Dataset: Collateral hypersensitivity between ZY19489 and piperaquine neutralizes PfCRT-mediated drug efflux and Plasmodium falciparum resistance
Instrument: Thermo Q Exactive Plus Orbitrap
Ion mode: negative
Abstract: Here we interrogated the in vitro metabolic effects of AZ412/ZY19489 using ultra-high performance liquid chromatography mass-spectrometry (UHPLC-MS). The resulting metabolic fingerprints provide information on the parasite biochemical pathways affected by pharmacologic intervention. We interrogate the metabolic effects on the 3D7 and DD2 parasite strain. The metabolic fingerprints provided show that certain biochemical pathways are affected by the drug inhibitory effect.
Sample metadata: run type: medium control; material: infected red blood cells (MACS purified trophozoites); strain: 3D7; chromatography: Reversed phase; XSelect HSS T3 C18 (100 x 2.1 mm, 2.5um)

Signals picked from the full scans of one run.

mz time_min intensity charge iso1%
611.155 21.55 6.8e4 1 42
375.280 21.56 1.1e5 - -
481.366 21.56 1.1e5 1 25
393.291 21.57 1.0e5 - -
530.411 21.57 8.9e4 - -
459.325 21.57 8.2e4 - -
342.266 21.57 5.9e4 - -
290.213 21.58 8.0e4 - -
461.353 21.58 6.2e4 - -
509.395 21.59 4.9e5 - -
339.303 21.59 1.8e5 1 23
449.341 21.59 7.6e4 - -
271.229 21.60 2.8e5 1 15
533.416 21.60 2.4e5 1 25
877.773 21.60 7.9e4 1 59
485.351 21.61 3.3e5 1 29
463.369 21.61 2.7e5 1 28
855.791 21.61 2.3e5 1 57
381.233 21.61 1.6e5 1 21
760.516 21.61 1.3e5 1 49
596.575 21.61 1.2e5 1 45
503.425 21.61 1.1e5 - -
441.407 21.61 9.5e4 1 30
759.668 21.61 9.0e4 1 53
459.337 21.62 5.8e5 1 27
510.399 21.62 1.2e5 - -
532.419 21.62 1.1e5 - -
394.238 21.62 6.7e4 - -
405.314 21.62 6.1e4 - -
457.403 21.63 4.2e5 1 29
433.357 21.63 3.1e5 1 26
554.492 21.63 2.4e5 1 33
427.408 21.63 1.2e5 - -
313.240 21.63 9.4e4 - -
346.242 21.64 3.4e5 1 20
390.249 21.64 1.5e5 - -
420.278 21.64 1.2e5 1 22
345.245 21.64 7.8e4 - -
389.253 21.64 7.6e4 - -
380.213 21.64 7.1e4 - -
418.323 21.64 6.7e4 - -
442.366 21.65 1.2e5 - -
366.227 21.65 7.1e4 - -
286.240 21.66 2.6e5 1 17
373.272 21.66 1.3e5 - -
452.340 21.66 6.8e4 - -
510.429 21.66 6.4e4 - -
455.387 21.67 6.8e5 1 27
431.342 21.67 3.9e5 1 26
338.271 21.67 2.0e5 1 23
266.213 21.67 1.8e5 1 18
530.460 21.67 1.2e5 - -
354.266 21.68 6.4e5 1 22
531.456 21.68 4.8e5 1 32
416.284 21.68 9.1e4 - -
590.469 21.68 8.9e4 1 32
374.248 21.69 1.0e5 - -
565.427 21.69 9.4e4 1 30
551.443 21.69 6.6e4 - -
478.319 21.70 1.8e5 1 27
465.348 21.70 6.6e4 - -
425.267 21.70 6.0e4 - -
568.508 21.71 5.5e5 - -
504.432 21.71 1.0e5 1 31
500.372 21.71 8.5e4 - -
379.298 21.71 7.5e4 - -
499.341 21.71 6.5e4 - -
474.398 21.72 3.5e5 - -
509.364 21.72 3.5e5 1 26
471.335 21.72 1.8e5 1 24
528.476 21.72 1.5e5 1 34
507.346 21.72 8.6e4 1 34
470.398 21.72 7.3e4 - -
476.328 21.72 6.9e4 - -
483.301 21.72 6.6e4 - -
495.380 21.73 2.5e5 1 24
425.259 21.73 9.4e4 - -
519.402 21.73 7.1e4 - -
514.379 21.73 6.8e4 - -
517.441 21.73 6.3e4 - -
455.424 21.74 4.1e5 1 28
569.511 21.74 2.1e5 - -
808.516 21.74 7.0e4 - -
483.346 21.75 4.2e5 1 28
272.224 21.75 3.2e5 1 16
630.525 21.75 7.5e4 1 39
428.315 21.76 4.5e5 1 21
427.325 21.76 7.1e4 - -
339.292 21.76 6.5e4 - -
459.338 21.77 5.8e5 1 25
745.505 21.77 2.0e5 1 44
533.374 21.77 7.7e4 - -
392.259 21.77 6.1e4 - -
385.345 21.79 6.9e5 1 26
447.363 21.79 8.7e4 - -
421.322 21.80 1.8e5 1 28
529.343 21.81 1.1e5 1 30
472.414 21.81 8.2e4 - -
304.229 21.82 3.0e5 1 20
427.320 21.83 9.7e4 1 25
478.392 21.84 1.2e5 1 28
468.363 21.84 9.5e4 - -
359.293 21.84 9.0e4 1 23
555.432 21.84 7.4e4 - -
299.260 21.84 7.3e4 - -
492.408 21.85 3.1e5 1 31
579.476 21.85 1.2e5 1 36
412.309 21.85 9.1e4 - -
382.298 21.86 4.4e5 1 25
358.253 21.86 6.7e4 - -
539.445 21.86 5.9e4 - -
469.403 21.87 5.3e5 1 29
351.223 21.87 1.9e5 1 18
445.359 21.87 1.5e5 1 26
346.240 21.90 1.4e5 1 24
477.312 21.90 9.7e4 1 23
497.353 21.90 6.0e4 - -
521.398 21.91 1.5e5 1 29
500.325 21.91 1.4e5 1 28
501.357 21.91 1.1e5 1 24
460.334 21.91 8.6e4 - -
485.361 21.92 3.2e5 1 27
476.280 21.92 3.1e5 1 26
484.378 21.92 2.7e5 1 26
297.245 21.92 1.5e5 1 17
408.314 21.92 1.0e5 1 25
406.346 21.92 9.3e4 1 28
321.212 21.93 2.4e5 1 17
345.283 21.93 1.1e5 - -
434.293 21.93 8.7e4 - -
510.418 21.93 5.9e4 - -
403.319 21.94 1.1e5 - -
431.305 21.95 1.2e5 1 31
481.283 21.95 6.2e4 - -
455.351 21.96 2.1e5 1 27
374.293 21.96 6.2e4 - -
317.213 21.97 2.5e5 1 21
363.223 21.98 9.6e4 - -
338.271 21.98 9.4e4 - -
336.256 21.98 6.0e4 - -
376.323 21.99 7.1e4 - -
474.312 22.00 9.4e4 1 29
538.424 22.00 6.9e4 - -
415.356 22.01 5.7e5 1 26
485.351 22.01 4.3e5 1 23
533.416 22.01 2.1e5 1 32
463.369 22.01 2.1e5 1 26
391.311 22.01 1.7e5 1 21
498.356 22.01 1.3e5 - -
503.426 22.01 1.1e5 - -
532.419 22.01 1.0e5 - -
509.395 22.02 6.0e5 1 28
855.791 22.02 2.4e5 1 57
327.255 22.02 1.9e5 1 21
759.668 22.02 1.4e5 1 52
877.773 22.02 1.2e5 1 53
343.267 22.02 8.2e4 - -
784.516 22.03 9.8e4 1 53
795.521 22.03 7.3e4 1 44
625.338 22.03 6.1e4 - -
373.308 22.04 8.5e4 - -
299.260 22.04 7.7e4 - -
529.343 22.05 9.5e4 1 31
449.352 22.05 9.1e4 1 25
458.354 22.06 1.3e5 1 24
376.264 22.06 8.5e4 - -
427.410 22.06 8.3e4 - -
834.532 22.06 8.0e4 - -
400.308 22.07 5.1e5 1 25
413.340 22.07 1.6e5 1 26
482.398 22.07 1.4e5 1 29
389.296 22.07 7.8e4 - -
411.325 22.08 2.7e5 1 26
455.423 22.08 2.2e5 1 32
354.266 22.08 1.5e5 1 21
578.492 22.08 8.0e4 1 35
477.336 22.08 5.9e4 - -
414.288 22.11 2.0e5 1 24
395.249 22.11 1.4e5 1 20
556.472 22.11 9.4e4 1 32
471.382 22.13 7.0e5 1 29
447.338 22.13 6.2e5 1 27
297.245 22.13 1.3e5 1 19
339.303 22.14 9.2e4 - -
473.353 22.14 7.9e4 1 49
497.398 22.15 2.3e5 1 27
444.346 22.15 1.1e5 - -
457.403 22.16 5.1e5 1 28
483.382 22.16 5.1e5 1 30
433.358 22.16 2.3e5 1 26
466.367 22.16 1.2e5 1 29
286.240 22.16 1.1e5 - -
571.446 22.16 5.9e4 - -
395.366 22.17 4.6e5 1 27
431.343 22.17 3.7e5 1 27
327.303 22.18 7.2e4 - -
469.403 22.19 3.2e5 1 28
445.359 22.19 1.6e5 1 28
441.408 22.19 1.1e5 1 28
459.397 22.19 1.0e5 1 30
435.338 22.19 6.9e4 - -
447.346 22.19 6.5e4 - -
380.282 22.20 1.6e5 1 21
459.382 22.20 1.2e5 1 27
582.451 22.20 9.2e4 1 30
443.343 22.21 1.4e5 - -
541.461 22.21 7.6e4 1 35
407.366 22.22 1.5e5 1 30
435.361 22.22 1.1e5 1 32
470.361 22.22 7.1e4 - -
429.372 22.23 2.3e5 1 16
472.377 22.23 1.1e5 1 25
405.327 22.23 1.0e5 1 25
357.314 22.23 7.9e4 - -
363.280 22.24 1.7e5 1 20
439.276 22.24 9.2e4 - -
387.325 22.25 5.0e5 1 25
478.392 22.25 2.4e5 1 32
424.271 22.25 8.1e4 - -
454.356 22.27 3.2e5 1 25
380.263 22.27 2.0e5 1 17
460.321 22.27 1.3e5 1 23
430.311 22.27 1.1e5 - -
430.331 22.28 3.0e5 1 22
326.271 22.28 1.7e5 1 22
403.319 22.28 8.8e4 - -
299.260 22.28 8.1e4 - -
531.457 22.28 6.4e4 1 32
469.439 22.29 3.0e5 1 32
269.250 22.29 1.8e5 1 21
493.403 22.29 6.6e4 1 33
429.327 22.29 6.1e4 - -
488.437 22.30 5.9e4 - -
512.481 22.31 7.2e4 1 37
532.391 22.33 1.0e5 1 34
464.340 22.33 6.7e4 - -
510.418 22.34 1.3e5 1 31
341.282 22.35 1.4e5 1 20
526.461 22.36 4.9e5 1 31
299.203 22.36 2.6e5 1 22
289.220 22.36 1.6e5 - -
309.206 22.36 8.8e4 - -
433.358 22.37 2.8e5 1 24
502.416 22.37 2.5e5 1 28
638.414 22.37 1.3e5 1 36
539.409 22.37 1.2e5 1 26
333.228 22.37 6.1e4 - -
492.408 22.38 5.4e5 1 31
468.364 22.38 1.3e5 - -
649.249 22.38 1.2e5 1 29
531.243 22.38 1.0e5 1 29
441.372 22.39 5.3e5 1 25
413.304 22.39 2.1e5 1 27
555.288 22.39 1.0e5 1 31
554.492 22.39 9.4e4 1 35
579.309 22.39 8.0e4 1 34
426.324 22.39 7.1e4 - -
417.327 22.40 4.8e5 1 24
462.336 22.44 9.5e4 1 21
448.309 22.45 1.0e5 - -
